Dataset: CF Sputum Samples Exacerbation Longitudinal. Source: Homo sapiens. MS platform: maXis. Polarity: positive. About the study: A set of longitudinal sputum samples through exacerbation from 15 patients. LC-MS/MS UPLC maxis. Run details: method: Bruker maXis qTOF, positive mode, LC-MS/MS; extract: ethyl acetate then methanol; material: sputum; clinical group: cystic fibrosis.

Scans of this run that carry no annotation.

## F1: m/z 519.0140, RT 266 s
Mass & I \\
371.395 & 461 \\
381.893 & 469 \\
386.347 & 477 \\
391.879 & 477 \\
395.484 & 600 \\
395.997 & 446 \\
402.864 & 500 \\
409.836 & 477 \\
410.848 & 508 \\
410.884 & 485 \\
413.717 & 539 \\
432.307 & 531 \\
433.484 & 485 \\
441.509 & 546 \\
442.494 & 1000 \\
442.995 & 454 \\
448.153 & 477 \\
456.879 & 461 \\
466.311 & 500 \\
472.559 & 508 \\
479.184 & 523 \\
480.506 & 477 \\
489.485 & 569 \\
498.504 & 669 \\
499.007 & 477 \\
499.732 & 539 \\
507.495 & 731 \\
508.010 & 477 \\

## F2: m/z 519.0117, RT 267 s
Mass & I \\
259.178 & 314 \\
291.032 & 320 \\
368.968 & 320 \\
391.205 & 503 \\
391.713 & 463 \\
395.991 & 320 \\
396.898 & 343 \\
397.848 & 314 \\
404.986 & 360 \\
406.916 & 320 \\
410.384 & 320 \\
430.935 & 337 \\
442.509 & 577 \\
444.861 & 354 \\
447.993 & 389 \\
451.494 & 914 \\
452.499 & 320 \\
455.302 & 314 \\
460.502 & 389 \\
474.950 & 309 \\
480.504 & 354 \\
480.981 & 309 \\
488.209 & 474 \\
489.504 & 360 \\
498.498 & 1000 \\
499.798 & 320 \\
507.504 & 332 \\
516.971 & 314 \\

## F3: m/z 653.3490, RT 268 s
Mass & I \\
187.149 & 376 \\
204.100 & 350 \\
214.167 & 376 \\
229.159 & 1000 \\
231.174 & 382 \\
261.100 & 325 \\
343.102 & 363 \\
371.150 & 414 \\
406.266 & 395 \\
422.871 & 350 \\
441.245 & 338 \\
462.854 & 331 \\
484.855 & 344 \\
496.445 & 382 \\
519.807 & 344 \\
520.334 & 350 \\
521.283 & 331 \\
526.818 & 382 \\
532.787 & 490 \\
538.757 & 427 \\
552.283 & 388 \\
562.984 & 420 \\
580.760 & 395 \\
586.298 & 376 \\
589.313 & 388 \\
594.819 & 427 \\
631.850 & 408 \\
651.384 & 382 \\

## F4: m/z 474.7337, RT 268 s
Mass & I \\
116.073 & 186 \\
297.182 & 204 \\
301.133 & 176 \\
339.239 & 189 \\
344.781 & 195 \\
345.170 & 195 \\
346.659 & 362 \\
346.890 & 201 \\
347.171 & 327 \\
352.130 & 192 \\
360.660 & 311 \\
366.867 & 179 \\
381.897 & 179 \\
395.852 & 176 \\
397.184 & 189 \\
402.177 & 182 \\
409.176 & 220 \\
412.710 & 211 \\
413.273 & 299 \\
414.268 & 355 \\
418.195 & 513 \\
418.695 & 531 \\
419.183 & 208 \\
419.514 & 186 \\
419.681 & 192 \\
424.903 & 226 \\
465.726 & 179 \\
474.731 & 1000 \\

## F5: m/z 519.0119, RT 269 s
Mass & I \\
150.966 & 399 \\
215.143 & 434 \\
346.980 & 378 \\
355.217 & 427 \\
359.891 & 448 \\
373.661 & 455 \\
390.831 & 482 \\
398.092 & 497 \\
400.156 & 406 \\
406.824 & 469 \\
411.651 & 490 \\
414.478 & 461 \\
417.141 & 434 \\
424.990 & 650 \\
433.003 & 434 \\
451.510 & 378 \\
452.004 & 461 \\
454.856 & 378 \\
472.918 & 503 \\
486.206 & 476 \\
488.829 & 490 \\
493.690 & 497 \\
498.495 & 1000 \\
502.766 & 378 \\
507.502 & 846 \\
508.009 & 503 \\
516.525 & 476 \\
517.183 & 385 \\

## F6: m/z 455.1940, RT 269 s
Mass & I \\
120.084 & 216 \\
169.137 & 159 \\
170.999 & 156 \\
183.149 & 168 \\
259.106 & 162 \\
264.854 & 171 \\
275.875 & 207 \\
288.968 & 177 \\
307.881 & 219 \\
311.921 & 150 \\
313.117 & 165 \\
319.883 & 165 \\
321.915 & 204 \\
324.918 & 201 \\
342.251 & 189 \\
351.866 & 177 \\
352.884 & 315 \\
356.847 & 180 \\
358.867 & 195 \\
360.360 & 216 \\
368.868 & 216 \\
376.881 & 156 \\
379.881 & 162 \\
387.851 & 159 \\
399.340 & 174 \\
406.908 & 171 \\
416.856 & 159 \\
455.189 & 1000 \\

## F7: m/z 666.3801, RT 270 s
Mass & I \\
118.086 & 449 \\
150.055 & 568 \\
150.983 & 542 \\
201.134 & 466 \\
213.157 & 424 \\
228.137 & 559 \\
247.095 & 559 \\
359.179 & 1000 \\
407.193 & 525 \\
440.299 & 432 \\
455.242 & 754 \\
464.256 & 704 \\
468.251 & 551 \\
468.333 & 525 \\
472.262 & 890 \\
472.334 & 483 \\
478.326 & 610 \\
511.514 & 500 \\
568.300 & 508 \\
571.329 & 848 \\
573.333 & 441 \\
593.859 & 559 \\
622.033 & 551 \\
623.165 & 602 \\
643.852 & 551 \\
650.119 & 432 \\
655.336 & 466 \\
664.847 & 449 \\

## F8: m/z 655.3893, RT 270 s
Mass & I \\
157.116 & 360 \\
212.113 & 333 \\
219.105 & 360 \\
229.117 & 312 \\
243.126 & 344 \\
309.105 & 317 \\
359.182 & 920 \\
360.186 & 312 \\
361.169 & 365 \\
397.699 & 423 \\
428.249 & 428 \\
440.291 & 1000 \\
442.272 & 603 \\
458.243 & 450 \\
461.249 & 323 \\
466.741 & 339 \\
472.275 & 428 \\
509.273 & 296 \\
510.271 & 392 \\
530.749 & 339 \\
556.247 & 444 \\
571.335 & 741 \\
576.771 & 296 \\
588.328 & 349 \\
600.263 & 360 \\
622.361 & 296 \\
622.768 & 296 \\
625.438 & 317 \\

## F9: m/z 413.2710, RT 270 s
Mass & I \\
129.106 & 357 \\
234.951 & 399 \\
256.887 & 345 \\
274.897 & 655 \\
276.894 & 369 \\
292.769 & 411 \\
295.910 & 351 \\
297.906 & 381 \\
310.387 & 428 \\
310.919 & 786 \\
315.392 & 333 \\
316.854 & 589 \\
320.879 & 375 \\
324.950 & 369 \\
326.038 & 357 \\
331.385 & 458 \\
334.863 & 423 \\
337.858 & 375 \\
340.857 & 339 \\
345.898 & 435 \\
352.876 & 1000 \\
353.120 & 447 \\
363.032 & 369 \\
368.893 & 458 \\
370.886 & 345 \\
372.883 & 506 \\
383.306 & 375 \\
384.191 & 375 \\

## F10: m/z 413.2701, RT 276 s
Mass & I \\
130.067 & 441 \\
177.039 & 399 \\
240.900 & 399 \\
284.163 & 434 \\
284.882 & 427 \\
288.883 & 413 \\
292.905 & 524 \\
293.897 & 420 \\
310.918 & 406 \\
311.896 & 399 \\
314.844 & 531 \\
316.852 & 518 \\
318.896 & 482 \\
321.879 & 461 \\
323.896 & 427 \\
325.259 & 413 \\
330.234 & 594 \\
334.867 & 1000 \\
338.330 & 413 \\
351.861 & 448 \\
363.168 & 434 \\
364.881 & 482 \\
366.727 & 406 \\
368.886 & 944 \\
369.369 & 406 \\
370.886 & 874 \\
371.877 & 441 \\
396.843 & 503 \\

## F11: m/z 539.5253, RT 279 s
Mass & I \\
358.123 & 149 \\
364.421 & 124 \\
364.911 & 128 \\
383.150 & 120 \\
395.480 & 122 \\
424.478 & 134 \\
425.794 & 118 \\
433.494 & 138 \\
442.494 & 260 \\
443.493 & 149 \\
451.492 & 314 \\
452.000 & 143 \\
455.157 & 145 \\
480.487 & 521 \\
481.020 & 190 \\
497.008 & 143 \\
497.847 & 128 \\
498.424 & 128 \\
498.501 & 1000 \\
498.547 & 159 \\
498.687 & 130 \\
499.005 & 190 \\
507.505 & 896 \\
507.736 & 122 \\
508.011 & 188 \\
508.499 & 136 \\
509.999 & 132 \\
527.526 & 147 \\

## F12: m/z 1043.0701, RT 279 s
Mass & I \\
122.059 & 1000 \\
126.054 & 609 \\
136.074 & 518 \\
186.132 & 400 \\
204.114 & 491 \\
227.182 & 409 \\
235.170 & 291 \\
274.092 & 382 \\
326.254 & 427 \\
353.172 & 336 \\
430.278 & 418 \\
542.315 & 400 \\
579.255 & 509 \\
595.373 & 309 \\
730.769 & 345 \\
799.166 & 364 \\
808.720 & 464 \\
831.367 & 282 \\
835.153 & 691 \\
881.597 & 655 \\
886.597 & 736 \\
907.231 & 409 \\
921.687 & 527 \\
925.406 & 536 \\
943.999 & 909 \\
945.989 & 409 \\
993.815 & 418 \\
1005.961 & 300 \\

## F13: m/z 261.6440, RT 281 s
Mass & I \\
119.089 & 243 \\
143.993 & 230 \\
153.954 & 268 \\
160.991 & 448 \\
165.976 & 288 \\
176.928 & 226 \\
180.947 & 247 \\
181.910 & 251 \\
182.918 & 309 \\
182.953 & 259 \\
192.924 & 230 \\
192.963 & 235 \\
193.970 & 226 \\
200.930 & 407 \\
200.962 & 255 \\
213.887 & 271 \\
213.922 & 230 \\
216.969 & 198 \\
218.938 & 1000 \\
219.948 & 251 \\
220.938 & 222 \\
222.922 & 214 \\
224.902 & 214 \\
230.935 & 428 \\
236.951 & 922 \\
239.287 & 243 \\
243.924 & 333 \\
254.960 & 629 \\

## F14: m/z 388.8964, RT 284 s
Mass & I \\
142.023 & 332 \\
149.025 & 1000 \\
177.171 & 316 \\
197.943 & 332 \\
214.009 & 347 \\
224.896 & 321 \\
230.996 & 326 \\
234.957 & 374 \\
236.895 & 347 \\
244.170 & 337 \\
246.858 & 295 \\
276.890 & 300 \\
286.918 & 463 \\
291.888 & 300 \\
294.922 & 368 \\
297.892 & 474 \\
299.907 & 374 \\
305.678 & 374 \\
312.969 & 300 \\
313.920 & 311 \\
316.124 & 300 \\
319.883 & 316 \\
326.347 & 374 \\
332.865 & 547 \\
348.884 & 447 \\
354.895 & 321 \\
359.261 & 395 \\
372.278 & 321 \\

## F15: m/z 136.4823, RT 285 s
Mass & I \\
88.951 & 460 \\
97.958 & 419 \\
97.988 & 395 \\
98.958 & 524 \\
106.963 & 1000 \\
111.982 & 403 \\
116.933 & 476 \\
117.067 & 355 \\
117.853 & 355 \\
120.077 & 306 \\
121.089 & 734 \\
122.092 & 250 \\
124.977 & 468 \\
133.954 & 194 \\
133.982 & 847 \\
134.944 & 645 \\

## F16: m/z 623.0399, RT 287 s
Mass & I \\
110.069 & 249 \\
129.104 & 241 \\
136.077 & 272 \\
143.123 & 222 \\
150.060 & 226 \\
159.968 & 218 \\
173.120 & 245 \\
217.104 & 261 \\
266.154 & 195 \\
268.171 & 195 \\
279.177 & 203 \\
313.152 & 257 \\
336.955 & 218 \\
368.868 & 257 \\
370.215 & 211 \\
414.272 & 226 \\
414.831 & 199 \\
421.975 & 241 \\
443.229 & 207 \\
463.149 & 241 \\
467.885 & 261 \\
492.864 & 211 \\
496.777 & 195 \\
517.333 & 203 \\
540.010 & 303 \\
560.272 & 230 \\
591.320 & 295 \\
623.042 & 1000 \\

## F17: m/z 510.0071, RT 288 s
Mass & I \\
211.924 & 549 \\
220.935 & 469 \\
276.166 & 496 \\
276.927 & 496 \\
278.250 & 567 \\
328.876 & 514 \\
358.918 & 441 \\
363.233 & 496 \\
370.884 & 1000 \\
371.886 & 604 \\
373.888 & 432 \\
388.891 & 640 \\
390.911 & 793 \\
391.910 & 406 \\
405.961 & 667 \\
407.896 & 478 \\
408.005 & 559 \\
417.189 & 685 \\
417.376 & 414 \\
420.048 & 487 \\
430.873 & 414 \\
439.850 & 432 \\
443.179 & 559 \\
443.460 & 658 \\
462.156 & 396 \\
487.225 & 522 \\
490.860 & 441 \\
507.790 & 414 \\

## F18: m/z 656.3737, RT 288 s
Mass & I \\
120.085 & 1000 \\
134.999 & 517 \\
150.131 & 586 \\
172.111 & 500 \\
200.175 & 466 \\
230.156 & 466 \\
258.112 & 422 \\
296.177 & 509 \\
308.129 & 629 \\
329.688 & 466 \\
371.238 & 569 \\
421.215 & 422 \\
466.350 & 379 \\
486.834 & 604 \\
499.874 & 552 \\
504.812 & 414 \\
525.271 & 466 \\
528.318 & 517 \\
540.875 & 509 \\
549.509 & 526 \\
564.766 & 448 \\
576.766 & 733 \\
588.309 & 440 \\
590.730 & 414 \\
598.801 & 586 \\
606.771 & 466 \\
639.411 & 405 \\
644.868 & 586 \\

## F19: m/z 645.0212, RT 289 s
Mass & I \\
135.006 & 747 \\
136.073 & 759 \\
150.966 & 615 \\
187.146 & 1000 \\
197.135 & 663 \\
213.093 & 687 \\
229.163 & 820 \\
233.154 & 579 \\
247.080 & 518 \\
284.929 & 591 \\
313.134 & 482 \\
345.166 & 747 \\
363.297 & 591 \\
375.213 & 771 \\
413.284 & 506 \\
441.409 & 687 \\
449.844 & 808 \\
464.911 & 832 \\
489.230 & 518 \\
489.829 & 555 \\
493.974 & 555 \\
505.071 & 555 \\
510.282 & 603 \\
516.292 & 591 \\
518.769 & 699 \\
533.237 & 832 \\
534.790 & 627 \\
557.304 & 494 \\

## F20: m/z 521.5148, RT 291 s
Mass & I \\
150.971 & 262 \\
242.202 & 257 \\
284.973 & 257 \\
371.426 & 318 \\
382.827 & 290 \\
395.349 & 248 \\
395.486 & 626 \\
398.859 & 294 \\
408.210 & 388 \\
408.817 & 290 \\
424.480 & 752 \\
424.838 & 238 \\
433.991 & 252 \\
438.807 & 346 \\
438.966 & 262 \\
442.502 & 1000 \\
443.007 & 285 \\
451.496 & 589 \\
475.827 & 271 \\
490.494 & 299 \\
492.294 & 262 \\
493.019 & 351 \\
494.248 & 243 \\
498.498 & 678 \\
498.990 & 299 \\
507.506 & 533 \\
517.002 & 248 \\
519.267 & 248 \\

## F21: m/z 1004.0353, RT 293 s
Mass & I \\
135.006 & 386 \\
171.084 & 362 \\
173.092 & 442 \\
302.112 & 239 \\
302.139 & 270 \\
303.168 & 251 \\
356.250 & 350 \\
381.240 & 411 \\
384.203 & 227 \\
518.311 & 276 \\
642.364 & 178 \\
643.847 & 276 \\
651.333 & 215 \\
702.835 & 203 \\
734.384 & 276 \\
739.727 & 417 \\
799.628 & 190 \\
826.617 & 184 \\
846.713 & 215 \\
848.619 & 227 \\
856.633 & 288 \\
868.750 & 337 \\
874.609 & 288 \\
892.676 & 178 \\
944.000 & 1000 \\
944.086 & 515 \\
944.643 & 270 \\
945.013 & 767 \\

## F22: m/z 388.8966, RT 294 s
Mass & I \\
97.990 & 251 \\
149.025 & 1000 \\
167.031 & 356 \\
197.009 & 233 \\
221.228 & 228 \\
247.017 & 251 \\
286.833 & 260 \\
290.892 & 265 \\
292.316 & 242 \\
301.897 & 265 \\
302.122 & 228 \\
321.881 & 228 \\
329.248 & 279 \\
331.215 & 265 \\
334.860 & 288 \\
337.913 & 233 \\
348.888 & 247 \\
349.896 & 228 \\
349.937 & 265 \\
352.873 & 256 \\
354.175 & 260 \\
355.386 & 228 \\
362.895 & 233 \\
363.229 & 288 \\
367.867 & 237 \\
368.908 & 242 \\
370.892 & 301 \\
375.406 & 219 \\

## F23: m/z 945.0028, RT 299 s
Mass & I \\
172.072 & 484 \\
174.114 & 764 \\
319.132 & 409 \\
324.251 & 549 \\
414.511 & 613 \\
459.089 & 495 \\
459.217 & 549 \\
467.223 & 527 \\
467.300 & 473 \\
514.295 & 409 \\
530.250 & 398 \\
605.575 & 419 \\
618.331 & 538 \\
645.009 & 430 \\
695.242 & 527 \\
761.191 & 366 \\
776.094 & 376 \\
782.689 & 462 \\
798.148 & 624 \\
803.634 & 505 \\
804.814 & 1000 \\
834.791 & 452 \\
846.655 & 398 \\
848.115 & 473 \\
851.619 & 462 \\
869.695 & 409 \\
885.649 & 387 \\
945.008 & 559 \\

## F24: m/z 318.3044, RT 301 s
Mass & I \\
101.088 & 105 \\
114.093 & 502 \\
116.936 & 126 \\
132.102 & 915 \\
133.110 & 98 \\
134.945 & 125 \\
150.114 & 1000 \\
152.998 & 95 \\
158.928 & 95 \\
162.939 & 91 \\
180.945 & 91 \\
192.890 & 93 \\
212.933 & 96 \\
233.893 & 110 \\
235.992 & 96 \\
242.249 & 173 \\
250.949 & 107 \\
251.965 & 105 \\
256.270 & 116 \\
260.919 & 105 \\
267.930 & 95 \\
274.277 & 353 \\
275.287 & 102 \\
278.909 & 253 \\
283.225 & 98 \\
287.900 & 96 \\
296.920 & 96 \\
318.303 & 797 \\

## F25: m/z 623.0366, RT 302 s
Mass & I \\
143.126 & 262 \\
185.170 & 288 \\
201.121 & 247 \\
212.107 & 273 \\
267.943 & 283 \\
274.927 & 237 \\
285.951 & 262 \\
389.856 & 293 \\
389.888 & 247 \\
402.876 & 242 \\
413.276 & 247 \\
426.369 & 318 \\
430.125 & 394 \\
439.341 & 258 \\
460.339 & 247 \\
473.533 & 258 \\
478.015 & 333 \\
533.794 & 308 \\
534.290 & 268 \\
536.814 & 258 \\
540.012 & 787 \\
550.746 & 268 \\
556.801 & 252 \\
557.999 & 308 \\
558.034 & 237 \\
561.762 & 268 \\
573.826 & 278 \\
623.034 & 1000 \\

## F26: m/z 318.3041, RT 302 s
Mass & I \\
99.043 & 344 \\
106.088 & 328 \\
122.947 & 261 \\
132.104 & 1000 \\
134.943 & 672 \\
149.065 & 300 \\
150.115 & 450 \\
159.938 & 383 \\
177.900 & 355 \\
180.954 & 344 \\
183.902 & 328 \\
190.917 & 344 \\
193.001 & 311 \\
224.917 & 344 \\
230.929 & 333 \\
246.923 & 289 \\
256.038 & 267 \\
260.920 & 833 \\
266.957 & 289 \\
268.918 & 261 \\
269.914 & 311 \\
273.905 & 306 \\
274.277 & 461 \\
274.298 & 372 \\
278.931 & 400 \\
290.906 & 439 \\
296.921 & 283 \\
314.932 & 344 \\

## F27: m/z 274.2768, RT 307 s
Mass & I \\
102.095 & 1000 \\
134.944 & 477 \\
136.956 & 424 \\
152.953 & 576 \\
158.934 & 508 \\
168.924 & 674 \\
176.948 & 439 \\
176.967 & 439 \\
180.956 & 508 \\
181.950 & 939 \\
184.934 & 417 \\
185.918 & 477 \\
186.929 & 417 \\
194.909 & 477 \\
195.910 & 470 \\
198.916 & 750 \\
198.941 & 424 \\
201.950 & 470 \\
222.928 & 470 \\
230.251 & 788 \\
230.933 & 485 \\
231.008 & 470 \\
231.041 & 492 \\
240.946 & 409 \\
250.927 & 447 \\
257.272 & 402 \\
270.919 & 455 \\
274.279 & 894 \\

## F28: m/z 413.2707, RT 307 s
Mass & I \\
160.921 & 388 \\
231.943 & 401 \\
257.971 & 408 \\
274.908 & 435 \\
278.897 & 401 \\
284.875 & 422 \\
288.863 & 415 \\
311.875 & 422 \\
312.916 & 388 \\
318.851 & 422 \\
319.908 & 381 \\
325.883 & 531 \\
328.879 & 428 \\
332.870 & 1000 \\
334.869 & 633 \\
337.379 & 585 \\
350.884 & 428 \\
352.880 & 524 \\
361.850 & 435 \\
361.876 & 497 \\
368.890 & 986 \\
369.883 & 558 \\
370.146 & 388 \\
370.890 & 694 \\
372.866 & 395 \\
374.870 & 381 \\
388.894 & 551 \\
403.203 & 463 \\

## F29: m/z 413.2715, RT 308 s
Mass & I \\
181.006 & 287 \\
186.926 & 282 \\
189.019 & 569 \\
215.903 & 309 \\
260.885 & 265 \\
276.172 & 309 \\
279.040 & 298 \\
281.316 & 321 \\
301.908 & 304 \\
312.846 & 348 \\
314.860 & 276 \\
316.851 & 878 \\
317.859 & 403 \\
320.057 & 271 \\
325.180 & 337 \\
328.926 & 276 \\
332.864 & 309 \\
334.864 & 293 \\
335.866 & 287 \\
336.868 & 332 \\
352.871 & 414 \\
353.880 & 343 \\
360.874 & 464 \\
365.014 & 381 \\
368.892 & 613 \\
370.889 & 1000 \\
380.203 & 359 \\
387.890 & 298 \\

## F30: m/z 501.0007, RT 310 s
Mass & I \\
123.119 & 245 \\
183.106 & 245 \\
244.957 & 223 \\
266.940 & 205 \\
270.929 & 214 \\
307.961 & 284 \\
315.170 & 249 \\
320.203 & 188 \\
342.130 & 214 \\
353.827 & 188 \\
368.379 & 249 \\
373.939 & 201 \\
380.836 & 306 \\
395.840 & 240 \\
398.871 & 205 \\
400.853 & 179 \\
408.825 & 214 \\
409.162 & 1000 \\
410.167 & 201 \\
411.179 & 223 \\
429.358 & 397 \\
434.893 & 284 \\
436.842 & 197 \\
441.306 & 183 \\
445.827 & 192 \\
464.503 & 188 \\
465.838 & 183 \\
498.518 & 197 \\

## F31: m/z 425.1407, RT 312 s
Mass & I \\
108.088 & 682 \\
128.989 & 518 \\
140.151 & 664 \\
141.086 & 545 \\
161.138 & 436 \\
220.944 & 427 \\
231.114 & 518 \\
276.900 & 600 \\
285.356 & 591 \\
289.150 & 836 \\
296.880 & 1000 \\
311.344 & 600 \\
312.100 & 636 \\
312.867 & 627 \\
331.217 & 627 \\
331.255 & 436 \\
331.900 & 563 \\
338.414 & 527 \\
341.243 & 582 \\
346.906 & 591 \\
347.833 & 518 \\
349.223 & 455 \\
349.357 & 545 \\
357.867 & 600 \\
358.944 & 446 \\
366.876 & 891 \\
376.869 & 509 \\
379.350 & 736 \\

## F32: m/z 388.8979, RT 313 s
Mass & I \\
105.069 & 587 \\
121.028 & 364 \\
149.024 & 1000 \\
149.077 & 448 \\
173.063 & 378 \\
193.082 & 420 \\
194.883 & 378 \\
198.916 & 420 \\
202.038 & 434 \\
213.163 & 357 \\
224.899 & 441 \\
253.867 & 399 \\
259.110 & 371 \\
270.922 & 371 \\
284.167 & 490 \\
284.862 & 357 \\
290.900 & 378 \\
292.014 & 469 \\
293.921 & 510 \\
298.013 & 490 \\
311.204 & 441 \\
313.881 & 364 \\
314.912 & 392 \\
320.884 & 476 \\
353.382 & 441 \\
372.904 & 434 \\
387.157 & 490 \\
388.894 & 406 \\

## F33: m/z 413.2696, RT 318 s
Mass & I \\
97.992 & 352 \\
157.016 & 321 \\
214.091 & 309 \\
252.047 & 321 \\
256.891 & 327 \\
274.896 & 764 \\
275.865 & 315 \\
284.130 & 436 \\
300.184 & 406 \\
301.966 & 352 \\
302.153 & 430 \\
308.867 & 321 \\
308.895 & 388 \\
310.920 & 576 \\
312.972 & 382 \\
316.863 & 727 \\
317.854 & 563 \\
318.858 & 485 \\
332.234 & 406 \\
334.866 & 527 \\
335.863 & 830 \\
337.829 & 309 \\
341.405 & 321 \\
342.870 & 358 \\
355.848 & 333 \\
358.858 & 436 \\
359.352 & 382 \\
370.888 & 1000 \\

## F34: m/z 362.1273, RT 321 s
Mass & I \\
117.057 & 368 \\
132.090 & 374 \\
152.953 & 386 \\
155.005 & 357 \\
162.084 & 327 \\
181.092 & 409 \\
186.978 & 322 \\
189.101 & 322 \\
196.108 & 795 \\
200.109 & 322 \\
205.110 & 603 \\
256.008 & 672 \\
256.887 & 345 \\
257.013 & 345 \\
258.003 & 1000 \\
266.872 & 327 \\
290.187 & 398 \\
290.896 & 427 \\
302.898 & 532 \\
311.921 & 327 \\
318.869 & 386 \\
319.858 & 357 \\
320.901 & 567 \\
323.395 & 339 \\
324.380 & 450 \\
325.101 & 339 \\
338.919 & 719 \\
350.399 & 339 \\

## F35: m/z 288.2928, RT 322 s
Mass & I \\
102.095 & 535 \\
106.087 & 974 \\
114.918 & 474 \\
143.994 & 430 \\
152.958 & 518 \\
154.946 & 526 \\
180.910 & 430 \\
195.907 & 500 \\
208.942 & 430 \\
209.933 & 438 \\
210.876 & 570 \\
219.102 & 667 \\
220.918 & 570 \\
221.913 & 509 \\
221.936 & 465 \\
223.930 & 430 \\
226.936 & 482 \\
230.950 & 518 \\
237.950 & 438 \\
239.900 & 570 \\
239.934 & 553 \\
245.914 & 693 \\
246.942 & 447 \\
254.921 & 430 \\
267.920 & 614 \\
278.941 & 474 \\
281.920 & 518 \\
288.290 & 1000 \\

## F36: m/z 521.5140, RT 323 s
Mass & I \\
98.065 & 512 \\
155.001 & 419 \\
352.847 & 457 \\
395.484 & 984 \\
398.152 & 636 \\
400.303 & 364 \\
414.377 & 558 \\
418.809 & 419 \\
424.476 & 558 \\
427.846 & 473 \\
432.870 & 372 \\
437.862 & 426 \\
438.846 & 403 \\
441.848 & 496 \\
442.487 & 1000 \\
442.973 & 434 \\
452.008 & 372 \\
460.805 & 535 \\
466.397 & 550 \\
479.999 & 434 \\
480.479 & 659 \\
480.989 & 411 \\
488.478 & 604 \\
498.507 & 504 \\
499.514 & 574 \\
507.503 & 682 \\
508.007 & 589 \\
514.507 & 465 \\

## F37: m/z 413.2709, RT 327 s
Mass & I \\
92.062 & 521 \\
107.088 & 687 \\
117.072 & 349 \\
119.088 & 497 \\
163.112 & 456 \\
260.920 & 337 \\
270.886 & 331 \\
270.919 & 373 \\
274.898 & 432 \\
277.915 & 337 \\
278.924 & 320 \\
283.232 & 320 \\
284.882 & 379 \\
292.912 & 314 \\
294.898 & 391 \\
315.902 & 402 \\
316.853 & 674 \\
322.894 & 325 \\
332.865 & 331 \\
334.865 & 521 \\
335.871 & 391 \\
341.898 & 314 \\
352.871 & 592 \\
357.867 & 325 \\
368.894 & 562 \\
370.882 & 1000 \\
372.917 & 314 \\
395.341 & 367 \\

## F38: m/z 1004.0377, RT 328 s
Mass & I \\
159.111 & 229 \\
215.140 & 338 \\
230.053 & 178 \\
233.170 & 255 \\
274.099 & 280 \\
581.249 & 166 \\
608.061 & 274 \\
764.985 & 191 \\
771.676 & 293 \\
774.675 & 261 \\
776.660 & 357 \\
792.200 & 338 \\
815.764 & 312 \\
829.647 & 274 \\
859.845 & 268 \\
872.685 & 287 \\
890.584 & 306 \\
890.661 & 198 \\
898.047 & 204 \\
907.519 & 248 \\
928.006 & 191 \\
944.009 & 1000 \\
945.018 & 382 \\
945.091 & 191 \\
946.503 & 255 \\
947.857 & 223 \\
948.249 & 198 \\
986.638 & 248 \\

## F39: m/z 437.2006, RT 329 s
Mass & I \\
122.057 & 202 \\
142.978 & 248 \\
234.902 & 235 \\
236.166 & 260 \\
258.089 & 214 \\
260.034 & 290 \\
282.867 & 302 \\
293.171 & 202 \\
299.895 & 231 \\
303.121 & 634 \\
304.127 & 386 \\
310.831 & 252 \\
327.859 & 294 \\
330.213 & 193 \\
336.893 & 244 \\
340.868 & 206 \\
347.369 & 198 \\
350.878 & 307 \\
367.028 & 240 \\
370.851 & 214 \\
378.881 & 240 \\
379.834 & 248 \\
385.835 & 214 \\
387.886 & 206 \\
398.350 & 252 \\
398.855 & 260 \\
401.184 & 302 \\
437.195 & 1000 \\

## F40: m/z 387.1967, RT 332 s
Mass & I \\
100.994 & 204 \\
132.088 & 152 \\
175.018 & 1000 \\
175.056 & 185 \\
181.026 & 144 \\
193.032 & 174 \\
204.931 & 158 \\
213.899 & 147 \\
227.052 & 160 \\
228.050 & 141 \\
231.087 & 155 \\
263.062 & 196 \\
275.073 & 380 \\
275.851 & 163 \\
292.871 & 177 \\
292.902 & 163 \\
302.877 & 139 \\
305.842 & 174 \\
308.374 & 147 \\
322.394 & 144 \\
322.883 & 198 \\
324.398 & 179 \\
329.905 & 149 \\
331.136 & 193 \\
332.131 & 293 \\
343.866 & 133 \\
348.877 & 185 \\
352.875 & 133 \\

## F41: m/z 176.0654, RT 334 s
Mass & I \\
97.997 & 252 \\
100.990 & 203 \\
101.950 & 265 \\
104.010 & 217 \\
115.970 & 243 \\
120.951 & 265 \\
121.028 & 1000 \\
124.053 & 212 \\
126.022 & 248 \\
127.863 & 221 \\
132.997 & 301 \\
133.984 & 221 \\
134.947 & 420 \\
136.002 & 234 \\
136.939 & 168 \\
138.951 & 465 \\
139.967 & 142 \\
140.964 & 513 \\
149.062 & 642 \\
152.953 & 261 \\
153.020 & 270 \\
156.963 & 257 \\
157.967 & 217 \\
158.972 & 270 \\
162.972 & 265 \\
163.972 & 168 \\
168.964 & 252 \\
170.959 & 279 \\

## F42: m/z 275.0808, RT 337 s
Mass & I \\
98.974 & 643 \\
105.072 & 478 \\
119.086 & 533 \\
124.999 & 352 \\
133.043 & 417 \\
134.947 & 428 \\
135.080 & 731 \\
140.986 & 374 \\
147.033 & 330 \\
148.058 & 324 \\
151.039 & 374 \\
152.952 & 330 \\
169.050 & 379 \\
170.055 & 330 \\
173.013 & 505 \\
178.057 & 1000 \\
186.915 & 637 \\
193.879 & 401 \\
194.937 & 330 \\
209.051 & 467 \\
212.926 & 599 \\
216.969 & 330 \\
232.933 & 352 \\
234.952 & 692 \\
235.959 & 352 \\
241.945 & 396 \\
251.061 & 374 \\
273.128 & 335 \\

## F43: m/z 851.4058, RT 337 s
Mass & I \\
158.960 & 50 \\
169.132 & 45 \\
184.082 & 51 \\
261.152 & 67 \\
264.009 & 37 \\
269.074 & 37 \\
355.247 & 56 \\
366.159 & 40 \\
437.199 & 1000 \\
438.199 & 295 \\
438.930 & 36 \\
439.201 & 128 \\
440.196 & 50 \\
440.247 & 47 \\
499.176 & 36 \\
506.262 & 52 \\
631.725 & 44 \\
632.789 & 51 \\
682.247 & 60 \\
689.769 & 52 \\
693.695 & 60 \\
717.701 & 46 \\
737.099 & 42 \\
758.043 & 35 \\
770.786 & 59 \\
773.286 & 48 \\
808.004 & 73 \\
848.987 & 40 \\

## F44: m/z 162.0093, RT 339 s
Mass & I \\
97.959 & 1000 \\
106.068 & 473 \\
106.964 & 636 \\
115.970 & 664 \\
116.934 & 545 \\
120.067 & 427 \\
133.101 & 591 \\
133.952 & 600 \\
133.980 & 991 \\
134.016 & 118 \\
134.094 & 464 \\
135.107 & 618 \\
140.031 & 291 \\
140.963 & 436 \\
146.091 & 391 \\
148.953 & 545 \\
156.979 & 473 \\

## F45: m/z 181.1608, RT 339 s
Mass & I \\
96.951 & 447 \\
101.948 & 322 \\
107.085 & 428 \\
110.057 & 263 \\
112.957 & 250 \\
114.952 & 408 \\
116.934 & 355 \\
120.953 & 349 \\
121.028 & 184 \\
122.101 & 309 \\
122.950 & 316 \\
123.020 & 388 \\
123.088 & 237 \\
124.977 & 335 \\
128.059 & 355 \\
134.944 & 303 \\
136.944 & 270 \\
140.964 & 454 \\
153.957 & 329 \\
155.931 & 211 \\
156.989 & 296 \\
158.968 & 342 \\
166.002 & 230 \\
170.959 & 270 \\
174.990 & 329 \\
175.048 & 447 \\
176.987 & 1000 \\
178.905 & 270 \\

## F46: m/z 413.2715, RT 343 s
Mass & I \\
119.087 & 1000 \\
120.093 & 278 \\
123.119 & 297 \\
135.090 & 316 \\
149.067 & 264 \\
156.942 & 302 \\
297.899 & 307 \\
305.894 & 297 \\
310.932 & 377 \\
311.921 & 250 \\
314.086 & 264 \\
316.853 & 646 \\
322.894 & 354 \\
327.888 & 325 \\
332.868 & 316 \\
334.862 & 406 \\
337.891 & 354 \\
339.902 & 264 \\
344.375 & 316 \\
346.921 & 255 \\
350.874 & 608 \\
352.873 & 264 \\
353.876 & 274 \\
354.873 & 274 \\
354.902 & 269 \\
357.871 & 292 \\
358.895 & 260 \\
370.887 & 858 \\

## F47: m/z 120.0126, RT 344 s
Mass & I \\
106.067 & 1000 \\

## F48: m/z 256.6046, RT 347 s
Mass & I \\
100.078 & 381 \\
106.076 & 290 \\
107.086 & 392 \\
111.011 & 335 \\
134.946 & 369 \\
135.084 & 1000 \\
136.998 & 318 \\
140.922 & 426 \\
140.985 & 409 \\
141.038 & 324 \\
146.997 & 307 \\
153.086 & 312 \\
179.089 & 398 \\
185.015 & 295 \\
185.907 & 369 \\
189.041 & 301 \\
191.038 & 324 \\
207.010 & 335 \\
210.897 & 290 \\
212.920 & 517 \\
216.934 & 312 \\
218.936 & 335 \\
220.980 & 341 \\
222.993 & 335 \\
230.934 & 608 \\
231.934 & 318 \\
234.946 & 591 \\
248.932 & 290 \\

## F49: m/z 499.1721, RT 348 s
Mass & I \\
80.979 & 344 \\
166.999 & 623 \\
173.018 & 312 \\
185.015 & 492 \\
185.083 & 323 \\
219.014 & 361 \\
231.021 & 355 \\
233.048 & 377 \\
259.065 & 497 \\
271.062 & 355 \\
275.063 & 497 \\
318.851 & 323 \\
319.090 & 995 \\
319.118 & 344 \\
320.096 & 350 \\
325.111 & 344 \\
337.105 & 1000 \\
348.164 & 317 \\
357.235 & 323 \\
360.874 & 312 \\
365.084 & 355 \\
365.859 & 312 \\
366.101 & 328 \\
369.824 & 323 \\
396.173 & 317 \\
437.198 & 579 \\
453.037 & 377 \\
471.168 & 388 \\

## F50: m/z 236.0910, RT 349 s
Mass & I \\
97.992 & 356 \\
102.951 & 328 \\
107.085 & 1000 \\
107.106 & 339 \\
112.993 & 362 \\
113.016 & 310 \\
113.938 & 333 \\
118.931 & 356 \\
128.984 & 379 \\
134.030 & 345 \\
135.082 & 379 \\
136.092 & 333 \\
140.925 & 494 \\
143.038 & 362 \\
146.062 & 385 \\
154.055 & 328 \\
155.002 & 316 \\
163.061 & 419 \\
164.932 & 454 \\
182.945 & 316 \\
186.124 & 345 \\
187.948 & 391 \\
191.969 & 362 \\
199.916 & 333 \\
200.953 & 419 \\
208.936 & 379 \\
216.926 & 374 \\
218.920 & 437 \\

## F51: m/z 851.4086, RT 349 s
Mass & I \\
104.112 & 73 \\
118.963 & 49 \\
124.015 & 65 \\
227.173 & 54 \\
366.167 & 73 \\
406.800 & 51 \\
407.117 & 97 \\
410.066 & 67 \\
412.273 & 67 \\
437.199 & 1000 \\
438.203 & 286 \\
439.210 & 118 \\
440.656 & 57 \\
539.011 & 57 \\
555.360 & 71 \\
559.020 & 68 \\
585.272 & 54 \\
597.842 & 86 \\
641.698 & 77 \\
650.784 & 74 \\
659.178 & 93 \\
669.463 & 52 \\
702.734 & 61 \\
735.144 & 74 \\
739.706 & 57 \\
742.653 & 71 \\
749.573 & 71 \\
790.045 & 62 \\
